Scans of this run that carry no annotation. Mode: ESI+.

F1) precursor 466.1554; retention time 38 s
181.0697 22
182.0749 4
200.0448 4
305.0864 4
315.0594 4
347.0936 20
365.1044 40
366.1071 7
417.0945 5
466.1538 100

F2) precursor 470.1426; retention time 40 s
138.0650 8
181.0712 100
182.0756 8
237.0276 6
255.0385 10
273.0497 21
297.0498 8
399.0816 9
417.0940 29
418.0967 6

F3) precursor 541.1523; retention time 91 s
347.0947 26
541.1550 100

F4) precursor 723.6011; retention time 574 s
579.5241 1
723.6002 100

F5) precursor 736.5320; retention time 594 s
184.0726 3
736.5338 100

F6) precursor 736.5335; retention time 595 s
184.0729 2
736.5339 100

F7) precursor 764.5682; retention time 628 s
120.9647 2
164.0050 3
184.0733 3
203.0483 3
577.5149 5
603.5385 3
625.5154 2
626.5115 2
723.4998 2
764.5635 100

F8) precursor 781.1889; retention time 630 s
184.0724 100
355.0713 8
357.0610 7
361.0215 4
781.1848 51

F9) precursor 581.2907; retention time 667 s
452.3614 100
453.3652 29
578.6581 17
579.6647 6

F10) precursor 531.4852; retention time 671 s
181.0815 2
318.7943 3
365.1048 4
408.7801 2
531.4865 100

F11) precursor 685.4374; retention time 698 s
683.4365 5
685.4358 100

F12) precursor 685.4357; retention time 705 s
685.3116 1
685.4358 100

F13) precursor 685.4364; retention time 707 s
685.4363 100

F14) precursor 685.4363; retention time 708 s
685.4363 100

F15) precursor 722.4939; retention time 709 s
495.2649 7
551.3282 11
607.3889 9
663.4560 8
685.4359 100
686.4401 23

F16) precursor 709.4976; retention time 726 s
607.3942 4
641.5105 100
642.5148 32
643.5220 7

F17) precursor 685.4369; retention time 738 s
683.4271 3
685.4349 100

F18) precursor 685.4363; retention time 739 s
173.9884 3
683.6288 3
685.4327 100

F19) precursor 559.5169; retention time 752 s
559.4002 9
559.5162 100

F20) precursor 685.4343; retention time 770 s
685.3414 3
685.4362 100

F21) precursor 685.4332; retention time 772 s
215.9993 4
685.4368 100

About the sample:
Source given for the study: food metagenome
Acquired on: maXis
Study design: A broad survey of food and beverage samples (plant, animal, fungal, complex foods and drinks) profiled by untargeted LC-MS/MS after a standard ethanol extraction. The design is a reference catalogue of many food types rather than a controlled intervention.
Food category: beverage_nonalcoholic
Method: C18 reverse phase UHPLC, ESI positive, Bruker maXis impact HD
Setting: liquid
Material: beverage
Extract: ethanol-water (9:1)
Title: GFOP - Food - Beverage - Data set 1
MassIVE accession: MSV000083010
